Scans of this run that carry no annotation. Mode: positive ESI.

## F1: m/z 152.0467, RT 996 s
- LARGE (>30%): 88.0048 / 111.0206
- MEDIUM (10-30%): 78.9995 / 97.0100 / 115.9644
- SMALL (<10%): 69.9942 / 91.0090 / 100.0143 / 133.9748 / 138.9801

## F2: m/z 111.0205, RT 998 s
- LARGE (>30%): 70.0658 / 88.0048
- MEDIUM (10-30%): 78.9995
- SMALL (<10%): 68.0502 / 77.9995 / 87.0044 / 97.0100

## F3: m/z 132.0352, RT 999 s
- LARGE (>30%): 88.0048 / 89.0025
- MEDIUM (10-30%): 78.9996 / 97.0100 / 98.0074 / 111.0205 / 115.9643 / 116.9720 / 117.9597
- SMALL (<10%): 112.0183

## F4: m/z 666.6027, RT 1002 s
- LARGE (>30%): 153.0034 / 171.0139 / 643.5871
- MEDIUM (10-30%): 137.0085 / 155.0191 / 391.3057
- SMALL (<10%): 121.0139 / 194.0299 / 215.8944 / 414.3211

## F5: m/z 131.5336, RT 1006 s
- LARGE (>30%): 78.9995 / 88.0048
- MEDIUM (10-30%): 97.0101 / 111.0209 / 115.9643
- SMALL (<10%): 86.9372 / 97.0617 / 99.0099

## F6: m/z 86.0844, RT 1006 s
- LARGE (>30%): 58.0658 / 71.0736
- MEDIUM (10-30%): 69.0580 / 86.0845
- SMALL (<10%): 72.9858

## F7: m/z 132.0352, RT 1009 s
- LARGE (>30%): 88.0048 / 89.0025
- MEDIUM (10-30%): 78.9995 / 97.0101 / 98.0077 / 111.0206 / 112.0181 / 115.9644
- SMALL (<10%): 100.0144 / 116.9720

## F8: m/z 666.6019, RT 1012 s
- LARGE (>30%): 153.0034 / 171.0139 / 391.3059 / 643.5873
- MEDIUM (10-30%): 137.0086 / 155.0191
- SMALL (<10%): 121.0139 / 178.0351 / 194.0305 / 414.3210

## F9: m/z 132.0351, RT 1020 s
- LARGE (>30%): 88.0048 / 89.0025
- MEDIUM (10-30%): 78.9995 / 79.9971 / 97.0100 / 111.0207 / 112.0183 / 115.9640 / 117.9595
- SMALL (<10%): 98.0075

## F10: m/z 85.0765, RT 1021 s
- LARGE (>30%): 85.0766
- MEDIUM (10-30%): 58.0658 / 68.0501
- SMALL (<10%): 58.0295 / 68.0519

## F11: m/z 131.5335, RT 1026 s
- LARGE (>30%): 88.0048
- MEDIUM (10-30%): 78.9996 / 97.0101 / 111.0207 / 115.9644
- SMALL (<10%): 56.9197 / 70.0691 / 81.0111 / 100.0145 / 116.9723

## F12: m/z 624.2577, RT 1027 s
- LARGE (>30%): 503.2440 / 565.2444
- MEDIUM (10-30%): 521.2548 / 537.2496
- SMALL (<10%): 420.2305 / 477.2657 / 488.2199 / 492.2146 / 493.2591 / 624.2567

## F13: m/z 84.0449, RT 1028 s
- LARGE (>30%): 56.0502 / 57.0535 / 84.0450
- SMALL (<10%): 67.0297

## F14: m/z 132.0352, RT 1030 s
- LARGE (>30%): 88.0048 / 89.0025
- MEDIUM (10-30%): 78.9995 / 79.9973 / 97.0099 / 111.0207 / 112.0182 / 115.9643 / 116.9718
- SMALL (<10%): 98.0076

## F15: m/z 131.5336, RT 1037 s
- LARGE (>30%): 88.0048
- MEDIUM (10-30%): 78.9996 / 97.0100 / 111.0206
- SMALL (<10%): 97.0507 / 100.0143 / 102.0824 / 115.9644

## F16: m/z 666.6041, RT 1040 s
- LARGE (>30%): 153.0035 / 171.0139 / 643.5872
- MEDIUM (10-30%): 137.0085 / 155.0192 / 391.3054
- SMALL (<10%): 178.0352 / 194.0297 / 389.2897 / 414.3226

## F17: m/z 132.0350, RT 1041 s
- LARGE (>30%): 88.0048 / 89.0025
- MEDIUM (10-30%): 78.9997 / 79.9973 / 97.0099 / 98.0077 / 111.0207 / 112.0182 / 115.9644
- SMALL (<10%): 117.9597

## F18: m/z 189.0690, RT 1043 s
- LARGE (>30%): 189.0689
- MEDIUM (10-30%): 69.0453 / 147.0218
- SMALL (<10%): 70.9613 / 96.9954 / 109.9188 / 112.0714 / 116.0451 / 148.0868 / 150.0926

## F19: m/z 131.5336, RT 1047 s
- LARGE (>30%): 88.0048
- MEDIUM (10-30%): 78.9995 / 97.0098 / 111.0205 / 115.9642
- SMALL (<10%): 56.9296 / 128.9950

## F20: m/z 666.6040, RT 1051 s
- LARGE (>30%): 153.0034 / 171.0139 / 391.3055 / 643.5867
- MEDIUM (10-30%): 137.0085 / 155.0190
- SMALL (<10%): 178.0347 / 194.0298 / 389.2899 / 414.3209

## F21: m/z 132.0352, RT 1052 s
- LARGE (>30%): 88.0048 / 89.0025
- MEDIUM (10-30%): 78.9995 / 97.0101 / 98.0077 / 111.0205 / 112.0182 / 115.9643
- SMALL (<10%): 79.9972 / 116.9722

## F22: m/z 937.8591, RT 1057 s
- LARGE (>30%): 213.0064 / 214.9857 / 229.0016 / 937.8610
- MEDIUM (10-30%): 194.9958 / 197.0116 / 198.9910 / 210.9907
- SMALL (<10%): 196.9755 / 230.9807

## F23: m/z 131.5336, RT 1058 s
- LARGE (>30%): 88.0048
- MEDIUM (10-30%): 78.9995 / 115.9643
- SMALL (<10%): 52.9528 / 55.0285 / 61.0430 / 97.0100 / 99.0099 / 100.0142 / 111.0207

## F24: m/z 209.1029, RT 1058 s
- LARGE (>30%): 72.0450 / 173.0742 / 192.0687
- MEDIUM (10-30%): 120.0478 / 138.0581 / 191.0847
- SMALL (<10%): 96.9957 / 146.0632 / 164.0737 / 181.1004

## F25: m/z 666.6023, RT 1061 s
- LARGE (>30%): 153.0035 / 171.0139
- MEDIUM (10-30%): 137.0085 / 155.0191 / 391.3058 / 643.5873
- SMALL (<10%): 121.0139 / 194.0298 / 414.3215 / 625.5759

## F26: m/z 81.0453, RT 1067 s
- LARGE (>30%): 54.0345 / 81.0453
- MEDIUM (10-30%): 79.0548
- SMALL (<10%): 53.9982 / 64.9312

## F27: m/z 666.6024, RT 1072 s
- LARGE (>30%): 153.0035 / 171.0139 / 391.3057 / 643.5872
- MEDIUM (10-30%): 137.0085 / 155.0191
- SMALL (<10%): 121.0138 / 194.0303 / 389.2894 / 414.3211

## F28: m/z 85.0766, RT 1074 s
- LARGE (>30%): 85.0766
- MEDIUM (10-30%): 58.0659 / 68.0501

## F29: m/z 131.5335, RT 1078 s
- LARGE (>30%): 88.0048
- MEDIUM (10-30%): 78.9995 / 115.9642
- SMALL (<10%): 97.0100 / 111.0204

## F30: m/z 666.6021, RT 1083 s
- LARGE (>30%): 153.0035 / 171.0140 / 391.3059
- MEDIUM (10-30%): 137.0085 / 155.0191 / 643.5875
- SMALL (<10%): 121.0139 / 178.0350 / 194.0300 / 414.3219

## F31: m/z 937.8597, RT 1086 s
- LARGE (>30%): 213.0065 / 214.9857 / 229.0015 / 937.8617
- MEDIUM (10-30%): 194.9962 / 197.0116 / 198.9908 / 210.9907
- SMALL (<10%): 196.9752 / 247.0119

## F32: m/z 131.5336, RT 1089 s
- LARGE (>30%): 88.0048
- MEDIUM (10-30%): 78.9997 / 97.0101 / 111.0204 / 115.9644
- SMALL (<10%): 69.0088 / 80.9394 / 130.0235

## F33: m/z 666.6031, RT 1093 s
- LARGE (>30%): 153.0035 / 171.0140 / 391.3056 / 643.5874
- MEDIUM (10-30%): 137.0085 / 155.0191
- SMALL (<10%): 121.0138 / 178.0349 / 194.0301 / 414.3222

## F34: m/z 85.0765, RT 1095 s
- LARGE (>30%): 85.0766
- MEDIUM (10-30%): 68.0501
- SMALL (<10%): 56.0500 / 58.0659 / 66.0876

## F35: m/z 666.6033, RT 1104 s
- LARGE (>30%): 153.0035 / 171.0139 / 391.3057 / 643.5873
- MEDIUM (10-30%): 137.0085 / 155.0191
- SMALL (<10%): 121.0139 / 178.0349 / 194.0299 / 414.3224

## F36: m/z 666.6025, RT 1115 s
- LARGE (>30%): 153.0035 / 171.0139 / 391.3058 / 643.5873
- MEDIUM (10-30%): 137.0085 / 155.0191 / 194.0299
- SMALL (<10%): 121.0138 / 389.2903 / 414.3222

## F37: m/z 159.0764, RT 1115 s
- LARGE (>30%): 71.0610 / 113.0712
- MEDIUM (10-30%): 66.0344 / 118.0402 / 132.0558
- SMALL (<10%): 72.0449 / 83.0610 / 87.0558 / 105.0449 / 136.0506

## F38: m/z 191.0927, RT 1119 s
- LARGE (>30%): 149.0823 / 191.0929
- MEDIUM (10-30%): 71.0609 / 108.0560 / 109.0764 / 148.0869 / 150.0662 / 150.0855 / 150.1029 / 174.1025

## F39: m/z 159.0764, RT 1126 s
- LARGE (>30%): 71.0610 / 113.0713
- MEDIUM (10-30%): 66.0345 / 118.0403 / 132.0559
- SMALL (<10%): 72.0450 / 87.0559 / 91.0295 / 105.0454 / 136.0506

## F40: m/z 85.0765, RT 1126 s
- LARGE (>30%): 85.0766
- MEDIUM (10-30%): 68.0503
- SMALL (<10%): 58.0659 / 65.9141

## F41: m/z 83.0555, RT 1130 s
- LARGE (>30%): 56.0502 / 57.0535
- SMALL (<10%): 67.0297

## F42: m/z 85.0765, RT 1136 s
- LARGE (>30%): 85.0766
- MEDIUM (10-30%): 68.0502
- SMALL (<10%): 58.0658

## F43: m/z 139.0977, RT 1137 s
- LARGE (>30%): 122.0715 / 139.0979
- MEDIUM (10-30%): 97.0765 / 98.0717
- SMALL (<10%): 56.0502 / 96.0561 / 97.0639 / 107.0607 / 112.0872 / 113.9639

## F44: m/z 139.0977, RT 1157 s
- LARGE (>30%): 139.0979
- MEDIUM (10-30%): 96.0560 / 97.0766 / 98.0718 / 122.0715
- SMALL (<10%): 56.0501 / 96.0812 / 97.0638 / 107.0607 / 112.0872

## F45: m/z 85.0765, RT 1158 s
- LARGE (>30%): 85.0766
- MEDIUM (10-30%): 58.0658 / 68.0502
- SMALL (<10%): 61.9011 / 70.0446

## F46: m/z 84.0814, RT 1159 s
- LARGE (>30%): 56.0502 / 57.0535
- SMALL (<10%): 67.0297

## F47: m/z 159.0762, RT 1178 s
- LARGE (>30%): 71.0610 / 113.0712
- MEDIUM (10-30%): 66.0345 / 118.0402 / 132.0557
- SMALL (<10%): 67.0297 / 72.0450 / 91.0295 / 105.0451 / 136.0507

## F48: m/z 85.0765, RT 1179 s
- LARGE (>30%): 85.0766
- MEDIUM (10-30%): 58.0658 / 68.0501
- SMALL (<10%): 55.0650 / 80.9942

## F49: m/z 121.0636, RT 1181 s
- LARGE (>30%): 81.0453 / 121.0637
- SMALL (<10%): 80.0374 / 80.0501 / 93.0453 / 94.0411 / 94.0530 / 94.0657 / 106.0404 / 106.0530

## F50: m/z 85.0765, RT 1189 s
- LARGE (>30%): 85.0766
- MEDIUM (10-30%): 58.0658 / 68.0501
- SMALL (<10%): 77.8835

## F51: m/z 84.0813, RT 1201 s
- LARGE (>30%): 56.0502 / 57.0535
- SMALL (<10%): 67.0298

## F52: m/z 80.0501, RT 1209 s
- LARGE (>30%): 80.0501
- MEDIUM (10-30%): 52.0189
- SMALL (<10%): 53.0029 / 53.0222 / 53.0267 / 53.0393 / 54.0346

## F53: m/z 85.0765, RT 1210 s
- LARGE (>30%): 85.0766
- MEDIUM (10-30%): 58.0658 / 68.0501
- SMALL (<10%): 56.0502

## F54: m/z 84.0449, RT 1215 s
- LARGE (>30%): 56.0502 / 57.0535 / 84.0450
- SMALL (<10%): 67.0297 / 67.0548

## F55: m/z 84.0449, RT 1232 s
- LARGE (>30%): 56.0502 / 57.0535 / 84.0450
- SMALL (<10%): 67.0298

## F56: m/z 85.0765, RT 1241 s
- LARGE (>30%): 85.0766
- MEDIUM (10-30%): 58.0658 / 68.0501
- SMALL (<10%): 80.0047

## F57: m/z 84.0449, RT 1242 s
- LARGE (>30%): 56.0502 / 57.0535 / 84.0450
- SMALL (<10%): 67.0297

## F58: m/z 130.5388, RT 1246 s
- LARGE (>30%): 88.0048
- MEDIUM (10-30%): 78.9996 / 97.0099 / 105.0450 / 115.9644
- SMALL (<10%): 62.0349 / 66.9414 / 111.0206 / 116.9723

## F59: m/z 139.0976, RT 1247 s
- LARGE (>30%): 122.0714 / 139.0978
- MEDIUM (10-30%): 97.0765 / 98.0716 / 107.0606 / 113.9640
- SMALL (<10%): 81.0453 / 97.0638 / 112.0870 / 122.0795

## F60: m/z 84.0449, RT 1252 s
- LARGE (>30%): 56.0502 / 57.0535 / 84.0450
- SMALL (<10%): 55.0423 / 67.0297

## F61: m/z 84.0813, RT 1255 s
- LARGE (>30%): 56.0502 / 57.0535
- SMALL (<10%): 67.0298

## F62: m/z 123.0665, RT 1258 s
- LARGE (>30%): 82.0531 / 123.0669
- MEDIUM (10-30%): 81.0453 / 96.0561
- SMALL (<10%): 54.0345 / 55.0298 / 95.0609 / 96.0643 / 96.0813 / 106.0654

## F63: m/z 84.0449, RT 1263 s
- LARGE (>30%): 56.0502 / 57.0535 / 84.0450
- SMALL (<10%): 55.0423 / 67.0297

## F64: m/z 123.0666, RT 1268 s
- LARGE (>30%): 82.0531 / 123.0669
- MEDIUM (10-30%): 54.0345 / 81.0453
- SMALL (<10%): 68.0501 / 80.0500 / 95.0608 / 96.0562 / 96.0641 / 96.0812

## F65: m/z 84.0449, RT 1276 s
- LARGE (>30%): 56.0502 / 57.0535 / 84.0449
- SMALL (<10%): 67.0297

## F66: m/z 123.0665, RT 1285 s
- LARGE (>30%): 82.0532 / 123.0669
- MEDIUM (10-30%): 81.0453
- SMALL (<10%): 54.0345 / 83.0565 / 95.0608 / 96.0559 / 96.0642 / 96.0814 / 108.0560

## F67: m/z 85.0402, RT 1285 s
- LARGE (>30%): 58.0658 / 68.0501 / 85.0402

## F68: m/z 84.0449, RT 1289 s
- LARGE (>30%): 56.0502 / 57.0535 / 84.0450
- SMALL (<10%): 55.0426 / 67.0297

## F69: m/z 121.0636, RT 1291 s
- LARGE (>30%): 81.0453 / 121.0637
- SMALL (<10%): 80.0375 / 80.0501 / 93.0451 / 94.0405 / 94.0531 / 94.0656 / 106.0403 / 106.0527

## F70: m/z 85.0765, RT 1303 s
- LARGE (>30%): 85.0766
- MEDIUM (10-30%): 58.0658 / 68.0501
- SMALL (<10%): 55.0559

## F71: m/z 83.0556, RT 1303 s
- LARGE (>30%): 56.0502 / 57.0535
- SMALL (<10%): 67.0298

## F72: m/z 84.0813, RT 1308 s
- LARGE (>30%): 56.0502 / 57.0535
- SMALL (<10%): 67.0297 / 67.0549 / 84.0813

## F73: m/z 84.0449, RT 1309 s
- LARGE (>30%): 56.0502 / 57.0535 / 84.0450
- SMALL (<10%): 55.0424 / 67.0296

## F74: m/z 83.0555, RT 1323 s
- LARGE (>30%): 56.0502 / 57.0535
- SMALL (<10%): 55.0424 / 67.0297

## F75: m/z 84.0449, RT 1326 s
- LARGE (>30%): 56.0502 / 57.0536 / 84.0450
- SMALL (<10%): 67.0297

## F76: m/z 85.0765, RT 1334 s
- LARGE (>30%): 85.0766
- MEDIUM (10-30%): 58.0659 / 68.0501
- SMALL (<10%): 70.0207 / 77.9048

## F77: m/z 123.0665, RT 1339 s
- LARGE (>30%): 82.0531 / 123.0668
- MEDIUM (10-30%): 81.0452
- SMALL (<10%): 54.0345 / 55.0299 / 68.0500 / 80.0500 / 95.0607 / 96.0560 / 96.0642

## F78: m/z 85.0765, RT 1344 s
- LARGE (>30%): 85.0766
- MEDIUM (10-30%): 58.0658 / 68.0502

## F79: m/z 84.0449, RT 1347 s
- LARGE (>30%): 56.0502 / 57.0535 / 84.0450
- SMALL (<10%): 67.0298

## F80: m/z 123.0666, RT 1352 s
- LARGE (>30%): 82.0531 / 123.0668
- MEDIUM (10-30%): 81.0452
- SMALL (<10%): 54.0345 / 83.0563 / 95.0497 / 95.0608 / 96.0560 / 96.0642 / 106.0656

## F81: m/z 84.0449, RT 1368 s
- LARGE (>30%): 56.0502 / 57.0535 / 84.0449
- SMALL (<10%): 67.0296

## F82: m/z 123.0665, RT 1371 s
- LARGE (>30%): 82.0531 / 123.0668
- MEDIUM (10-30%): 81.0454
- SMALL (<10%): 54.0345 / 69.0453 / 83.0564 / 95.0609 / 96.0561 / 96.0646 / 96.0812

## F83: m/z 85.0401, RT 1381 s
- LARGE (>30%): 58.0658 / 68.0501 / 85.0402
- SMALL (<10%): 56.0502 / 66.9417

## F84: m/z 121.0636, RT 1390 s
- LARGE (>30%): 81.0453 / 121.0637
- SMALL (<10%): 80.0375 / 80.0501 / 93.0452 / 94.0403 / 94.0531 / 94.0657 / 95.0609 / 106.0404

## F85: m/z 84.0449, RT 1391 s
- LARGE (>30%): 56.0502 / 57.0535 / 84.0450
- SMALL (<10%): 67.0298 / 67.0549

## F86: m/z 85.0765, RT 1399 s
- LARGE (>30%): 85.0766
- MEDIUM (10-30%): 58.0658 / 68.0502

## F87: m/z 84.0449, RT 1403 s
- LARGE (>30%): 56.0502 / 57.0535 / 84.0450
- SMALL (<10%): 67.0297 / 67.0548

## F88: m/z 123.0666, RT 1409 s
- LARGE (>30%): 82.0531 / 123.0669
- MEDIUM (10-30%): 81.0453
- SMALL (<10%): 54.0346 / 55.0298 / 68.0501 / 80.0503 / 95.0609 / 96.0561 / 96.0643

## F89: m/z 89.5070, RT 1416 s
- LARGE (>30%): 60.0451 / 61.0484
- MEDIUM (10-30%): 61.0422
- SMALL (<10%): 57.0535 / 62.0493 / 72.0449

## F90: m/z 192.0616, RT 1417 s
- LARGE (>30%): 110.0090 / 128.0194
- MEDIUM (10-30%): 151.0354
- SMALL (<10%): 66.0194 / 68.9828 / 82.0144 / 86.9932 / 100.0248 / 118.9841 / 146.0299

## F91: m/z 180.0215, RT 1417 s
- LARGE (>30%): 56.9655 / 84.9603 / 97.9918 / 113.9640 / 128.0195
- MEDIUM (10-30%): 110.0090 / 116.0021 / 125.9864 / 127.0030 / 151.0353

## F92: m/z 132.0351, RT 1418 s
- LARGE (>30%): 78.9996 / 88.0048 / 89.0025
- MEDIUM (10-30%): 79.9973 / 115.9644 / 122.0196
- SMALL (<10%): 79.0183 / 99.0036 / 112.0182 / 117.9598

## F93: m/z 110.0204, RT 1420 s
- LARGE (>30%): 77.9994 / 87.0046
- SMALL (<10%): 68.9941 / 72.9378

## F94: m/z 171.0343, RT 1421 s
- LARGE (>30%): 97.0081 / 130.0081 / 148.0186
- MEDIUM (10-30%): 78.9976 / 118.9842 / 120.0239
- SMALL (<10%): 102.0134 / 106.9766 / 109.9790 / 171.0345

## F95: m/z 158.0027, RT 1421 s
- LARGE (>30%): 106.9923 / 125.0027
- MEDIUM (10-30%): 78.9976 / 97.0081 / 130.0081 / 148.0185
- SMALL (<10%): 63.0028 / 116.9765 / 120.0239 / 158.0029

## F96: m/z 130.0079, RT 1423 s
- LARGE (>30%): 78.9976 / 97.0081 / 120.0238
- MEDIUM (10-30%): 85.0075 / 87.0046 / 108.0232
- SMALL (<10%): 77.9994 / 102.0135 / 126.9722 / 130.0083

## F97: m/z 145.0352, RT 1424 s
- LARGE (>30%): 122.0196
- MEDIUM (10-30%): 104.0091 / 121.9665
- SMALL (<10%): 60.9871 / 62.9297 / 78.9935 / 103.9559 / 112.9388 / 140.0296 / 145.0355

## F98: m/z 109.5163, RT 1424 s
- LARGE (>30%): 77.9994 / 87.0046
- MEDIUM (10-30%): 88.0049
- SMALL (<10%): 68.9940 / 72.9378 / 78.9996 / 79.0186 / 89.0668 / 90.9485 / 97.0104

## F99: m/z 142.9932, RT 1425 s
- LARGE (>30%): 120.0238
- MEDIUM (10-30%): 102.0134 / 138.0344
- SMALL (<10%): 68.0644 / 78.9978 / 97.0081 / 118.9676 / 122.0196 / 125.0869 / 130.9664

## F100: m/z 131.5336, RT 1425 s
- LARGE (>30%): 88.0048 / 122.0195
- MEDIUM (10-30%): 78.9996 / 80.9932 / 97.0100 / 99.0038 / 104.0091 / 115.9645
- SMALL (<10%): 79.0184 / 111.0205

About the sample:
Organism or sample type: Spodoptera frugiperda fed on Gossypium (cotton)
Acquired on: Q Exactive
Preparation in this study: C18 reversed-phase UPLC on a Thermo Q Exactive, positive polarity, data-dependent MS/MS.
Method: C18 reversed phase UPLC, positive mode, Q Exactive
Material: larval faeces
Title: Massive Cotton pos gutcontent faeces
